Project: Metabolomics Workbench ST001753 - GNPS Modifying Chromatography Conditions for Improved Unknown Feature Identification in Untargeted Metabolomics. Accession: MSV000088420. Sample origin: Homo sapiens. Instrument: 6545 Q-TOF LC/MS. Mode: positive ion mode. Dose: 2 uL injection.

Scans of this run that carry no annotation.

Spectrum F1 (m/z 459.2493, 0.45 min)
45.045:100 74.058:5 83.083:10 89.059:8 100.109:6 119.086:22 120.087:4 135.079:7 155.043:3 185.154:3 214.144:4 271.113:6 293.132:3 400.239:7 402.230:2 403.242:2 415.258:3 418.215:3

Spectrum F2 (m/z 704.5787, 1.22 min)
184.073:100 185.076:15 704.575:22

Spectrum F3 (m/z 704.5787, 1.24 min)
184.073:100 185.076:16 186.077:4 704.576:25

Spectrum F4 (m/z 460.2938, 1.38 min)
45.034:21 45.045:62 81.068:16 89.103:17 90.063:16 170.079:15 173.131:28 195.122:79 210.183:34 269.192:68 287.203:100 321.098:15 363.306:38 392.039:18 396.284:30 405.037:17 405.182:22 443.168:23

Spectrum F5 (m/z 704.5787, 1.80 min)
184.073:100 185.076:22 704.576:26

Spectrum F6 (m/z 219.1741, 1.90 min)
41.038:7 45.032:8 57.069:8 101.116:3 105.070:4 119.086:5 133.100:4 148.013:3 161.095:2 161.133:4 163.111:13 171.117:3 173.132:3 177.129:5 201.065:5 203.044:2 203.143:29 219.172:100

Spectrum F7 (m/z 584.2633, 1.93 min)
89.059:2 133.088:3 286.130:22 299.138:100 300.140:3 371.229:6 584.260:34

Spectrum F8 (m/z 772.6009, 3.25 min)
86.097:2 184.073:100

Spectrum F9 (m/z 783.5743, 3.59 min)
86.097:2 184.073:100 185.077:7 783.571:54

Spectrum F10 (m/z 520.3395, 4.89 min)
69.068:2 86.096:4 87.101:3 100.114:3 104.105:11 133.085:3 184.033:3 184.073:100 264.267:3 309.277:2 311.183:2 334.136:2 474.126:2 502.320:4 502.498:3 520.335:18

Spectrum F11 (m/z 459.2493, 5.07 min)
45.045:100 102.065:3 113.059:5 119.086:18 129.053:4 133.085:6 135.076:4 147.062:6 253.082:8 415.212:4

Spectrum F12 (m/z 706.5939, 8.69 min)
184.072:100 185.075:15 706.591:34

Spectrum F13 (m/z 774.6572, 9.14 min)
184.072:100 185.076:11 774.654:41

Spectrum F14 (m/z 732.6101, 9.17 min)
184.073:100 185.076:13 732.609:28

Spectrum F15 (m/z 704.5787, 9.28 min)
184.073:100 185.077:12 704.576:21

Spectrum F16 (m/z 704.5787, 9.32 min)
184.073:100 185.076:16 704.577:22

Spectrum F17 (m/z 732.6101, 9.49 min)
184.073:100 185.076:17 732.608:32

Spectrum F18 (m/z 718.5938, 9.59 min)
184.073:100 185.075:17 718.592:29

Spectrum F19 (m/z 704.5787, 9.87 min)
86.097:2 184.073:100 185.076:17 704.577:25

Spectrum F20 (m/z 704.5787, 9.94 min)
184.073:100 185.076:16 704.577:24

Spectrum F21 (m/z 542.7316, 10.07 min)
122.924:44 184.073:5 206.885:100 290.846:47

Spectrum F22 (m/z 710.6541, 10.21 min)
122.924:3 206.885:22 290.846:100 374.808:9 458.768:17

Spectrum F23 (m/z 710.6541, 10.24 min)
122.923:4 206.885:24 290.847:100 374.807:9 458.767:20 542.729:3 652.399:3

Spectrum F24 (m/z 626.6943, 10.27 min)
122.924:14 206.886:39 290.846:100 374.805:5 458.769:3

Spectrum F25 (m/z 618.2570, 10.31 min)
45.034:2 86.098:3 104.106:6 162.956:7 292.845:3 475.181:2 475.218:21 534.294:100 535.298:13

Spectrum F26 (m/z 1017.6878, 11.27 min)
104.107:4 105.108:1 184.072:5 478.334:2 496.340:10 497.340:2 510.355:1 522.356:11 523.346:1 558.286:1 599.439:1 1015.158:1 1017.684:100

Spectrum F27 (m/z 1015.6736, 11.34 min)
104.107:6 184.071:5 198.087:1 478.326:1 496.338:12 497.343:1 520.339:15 521.340:1 599.437:1 623.435:1 1015.671:100

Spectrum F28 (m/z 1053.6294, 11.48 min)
104.107:18 475.221:7 499.220:4 511.362:1 519.323:1 534.296:28 535.292:1 535.340:1 558.293:27 559.300:1 599.427:1 623.447:3 635.404:1 1019.322:1 1053.625:100

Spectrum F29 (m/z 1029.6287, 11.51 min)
104.107:14 475.222:6 534.295:83 535.303:6 599.430:4 1029.627:100

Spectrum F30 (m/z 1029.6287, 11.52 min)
104.107:14 475.222:6 534.294:65 535.297:6 1029.625:100

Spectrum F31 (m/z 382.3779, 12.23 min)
45.034:19 45.047:100 87.046:63 87.082:4 89.057:26 100.111:21 129.088:35 133.080:19 163.110:41 171.114:6 178.085:17 181.083:30 195.122:77 195.165:5 201.162:26 239.153:11 302.016:37 302.055:6

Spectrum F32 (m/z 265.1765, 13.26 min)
59.062:76 115.053:11 115.071:3 124.084:21 148.085:52 161.095:21 165.112:94 166.098:3 206.139:38 207.123:100 207.182:3 223.968:10 232.127:13

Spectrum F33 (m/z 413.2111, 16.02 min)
45.046:100 59.059:14 178.011:4 228.230:28 241.130:30 258.262:49 269.273:7 295.676:21 325.107:46 367.114:34

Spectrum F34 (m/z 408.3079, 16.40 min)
81.018:100 89.058:6 94.027:43 108.042:13 136.071:18 150.086:18 151.092:5 164.103:5 165.111:8 178.121:12 192.133:10 206.152:17 221.174:8 250.177:90 266.171:12 278.173:5 391.212:8 408.304:21

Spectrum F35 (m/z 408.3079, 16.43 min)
81.019:100 82.023:9 94.027:38 122.057:11 137.081:21 151.093:9 164.103:14 178.116:9 192.133:8 206.115:10 206.150:25 221.174:18 236.159:8 248.158:8 250.176:61 266.172:15 362.301:9 408.309:26

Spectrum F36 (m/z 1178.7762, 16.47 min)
90.976:13 226.951:34 362.924:24 430.910:12 498.896:19 634.861:12 702.856:31 770.855:50 838.839:74 906.828:100 974.808:70 975.285:12 1008.812:23 1009.298:24 1042.804:71 1076.784:22 1110.792:53 1178.764:24

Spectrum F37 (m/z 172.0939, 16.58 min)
108.080:29 172.092:100

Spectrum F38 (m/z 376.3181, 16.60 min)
83.050:2 97.063:1 145.083:5 172.980:1 241.084:3 325.068:1 325.131:2 328.346:5 358.166:1 359.169:2 376.317:100

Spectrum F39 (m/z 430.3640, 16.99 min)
45.045:100 46.041:5 90.977:8 107.086:3 157.120:3 158.964:8 185.153:3 226.953:23 311.296:12 342.020:2

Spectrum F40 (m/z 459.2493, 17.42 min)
45.045:100 95.045:5 119.085:15 147.065:6 169.043:4 253.098:2 311.128:3 322.121:3

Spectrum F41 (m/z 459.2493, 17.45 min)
45.045:100 80.064:3 101.059:12 107.086:10 119.084:24 123.038:9 133.085:4 135.083:14 147.065:15 147.111:4 183.062:14 196.865:6 225.105:6 283.146:6 295.689:5 311.085:10 387.119:6 459.256:10

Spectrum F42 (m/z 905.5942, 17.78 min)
135.118:4 254.140:2 269.218:4 341.303:3 342.301:2 344.257:2 627.532:15 628.536:100 629.542:14

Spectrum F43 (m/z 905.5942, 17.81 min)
67.055:6 119.086:2 190.167:3 341.304:3 343.312:3 584.343:2 627.532:12 628.534:100 629.541:11

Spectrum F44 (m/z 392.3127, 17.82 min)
45.034:3 45.044:5 81.020:7 90.976:11 94.024:6 99.043:6 150.087:8 168.138:5 208.096:3 219.170:3 238.017:9 249.074:11 262.178:20 264.190:4 276.149:3 276.190:25 346.126:4 392.311:100

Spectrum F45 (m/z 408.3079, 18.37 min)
45.047:26 81.019:100 94.026:40 108.041:30 192.135:16 195.122:24 207.158:15 221.174:43 234.180:16 236.161:23 248.165:10 250.176:68 278.167:11 278.200:10 292.185:10 362.306:13 390.096:10 408.309:59

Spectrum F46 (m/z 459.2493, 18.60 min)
45.045:100 119.085:12 135.078:11 136.082:3 184.074:5 214.143:2 228.194:2 258.984:3

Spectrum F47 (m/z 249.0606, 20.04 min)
117.987:35 118.995:4 232.172:20 232.229:1 249.060:100

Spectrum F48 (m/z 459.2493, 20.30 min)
45.045:100 74.097:3 119.085:46 120.090:8 121.050:6 148.063:4 211.089:5 253.102:3 253.142:11 265.028:9 327.247:3 343.208:2 374.296:6 415.206:4 424.105:2 442.799:4

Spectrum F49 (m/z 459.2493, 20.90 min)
45.045:100 45.070:3 59.062:4 119.085:10 135.080:11 166.113:4 177.108:7 197.079:3 213.098:7 271.890:3 295.118:8 338.835:4

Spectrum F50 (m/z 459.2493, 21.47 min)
45.045:100 119.086:32 123.080:5 133.086:6 135.078:10 171.109:5 235.133:8 237.104:6 248.905:4 255.114:9 283.110:2 291.236:3 309.166:5 385.251:5 416.215:9 416.364:3 441.799:4

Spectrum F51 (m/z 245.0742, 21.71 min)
83.082:28 111.080:16 143.030:12 199.109:14 202.149:13 245.071:100

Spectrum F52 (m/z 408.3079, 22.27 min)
81.018:58 94.025:29 137.095:25 150.085:74 151.098:27 164.100:29 178.119:33 195.123:46 236.096:25 240.146:37 248.159:33 249.202:20 250.175:100 262.177:25 266.171:25 278.174:22 278.211:20 408.310:92

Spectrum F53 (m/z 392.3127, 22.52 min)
73.064:4 81.019:5 89.062:7 95.031:5 177.084:3 178.094:4 179.124:7 203.969:4 206.155:17 249.116:3 261.048:9 262.179:34 276.190:13 290.245:8 311.114:6 322.252:9 347.215:2 392.312:100

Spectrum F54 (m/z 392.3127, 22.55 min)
64.974:4 81.018:6 90.057:4 97.064:8 108.043:17 133.085:7 139.108:3 149.020:4 151.097:8 160.034:17 164.115:8 178.118:5 262.178:33 263.177:4 276.192:6 284.146:5 374.298:6 392.312:100

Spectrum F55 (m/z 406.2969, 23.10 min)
81.019:41 100.110:25 149.134:92 192.137:62 194.140:29 206.155:34 236.157:33 239.116:24 264.162:100 290.169:65 302.947:17 335.388:32 346.229:89 360.327:31 361.270:50 368.874:58 389.310:88 406.298:55

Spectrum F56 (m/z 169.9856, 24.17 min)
55.056:41 92.968:65 92.987:9 95.048:78 115.053:100

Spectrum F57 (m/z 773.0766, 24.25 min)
148.003:4 273.017:4 340.183:3 398.035:25 523.048:100 524.053:7 648.059:10 773.073:10

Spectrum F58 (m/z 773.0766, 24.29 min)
147.999:3 273.020:7 398.034:33 523.048:100 524.049:11 624.970:2 648.064:6 773.078:11

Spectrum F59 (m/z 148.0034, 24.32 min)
87.041:100 112.074:86

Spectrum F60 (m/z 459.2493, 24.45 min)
45.045:100 119.080:3 133.080:5 135.079:24 158.962:3 185.158:4 200.179:6 233.914:3 242.171:11 267.271:3 329.146:3 339.093:6 446.877:3

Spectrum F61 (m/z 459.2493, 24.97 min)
45.045:100 46.048:2 119.084:21 135.080:5 136.178:3 152.050:4 173.099:5 279.117:3 281.140:6 337.197:7 427.219:4

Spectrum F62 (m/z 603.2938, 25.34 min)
105.068:43 121.102:10 133.099:7 155.011:100 173.847:12 212.229:10 227.157:32 241.169:10 269.227:69 287.234:28 300.048:15 338.324:21 381.866:10 501.042:41 585.265:12 586.415:11 587.034:20 603.285:58

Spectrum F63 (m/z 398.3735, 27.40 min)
45.034:16 45.046:100 45.069:4 74.097:33 128.108:8 150.137:12 199.073:15

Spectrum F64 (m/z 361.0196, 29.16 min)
45.046:17 81.068:3 88.040:12 88.076:1 96.922:2 109.968:5 123.038:5 129.016:8 153.087:8 316.159:4 329.158:7 361.019:100

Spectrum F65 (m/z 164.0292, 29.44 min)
62.982:100 79.056:29 120.002:3

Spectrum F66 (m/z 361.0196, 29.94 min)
45.046:6 55.053:4 59.062:4 61.009:1 130.157:14 173.027:6 177.087:1 273.038:6 317.148:3 317.172:1 361.018:100

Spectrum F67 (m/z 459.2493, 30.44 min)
45.045:100 111.045:8 119.086:11 135.078:20 147.064:7 153.857:3 177.107:6 181.133:3 415.204:7 441.797:4

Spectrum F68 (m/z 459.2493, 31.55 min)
45.045:100 115.076:3 119.085:23 123.042:5 155.067:7 197.081:7 227.086:7 236.133:11 253.137:4 281.137:9 282.135:2 339.042:5 414.032:12 415.201:2 441.806:12

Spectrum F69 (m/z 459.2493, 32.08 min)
45.045:100 89.061:6 107.069:6 119.085:26 121.049:5 133.064:9 135.079:19 214.143:8 274.960:3 361.016:4 397.304:5 415.209:15 459.252:7

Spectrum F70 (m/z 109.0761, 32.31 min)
41.040:52 54.033:39 55.040:40 55.054:36 65.040:100 65.076:5 67.041:89 81.069:20 82.052:97 82.063:91 82.086:8 109.074:66

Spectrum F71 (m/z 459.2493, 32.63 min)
45.045:100 46.047:5 90.920:2 111.042:5 111.080:5 119.084:31 135.081:6 147.065:5 181.081:2 197.134:11 221.149:7 284.127:5 390.847:3

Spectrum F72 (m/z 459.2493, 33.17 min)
45.045:100 74.095:12 119.086:27 122.053:9 135.081:4 214.144:4 281.138:6 338.993:6 347.177:3 361.022:3 403.241:3 415.222:3 417.871:5

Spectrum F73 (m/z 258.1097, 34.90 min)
60.081:8 86.096:12 104.107:100 124.999:15 166.062:3 184.072:13 258.106:5

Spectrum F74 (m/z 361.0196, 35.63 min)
116.071:7 199.934:1 209.102:3 224.126:7 281.191:12 281.239:1 298.103:1 299.011:7 300.993:6 361.019:100
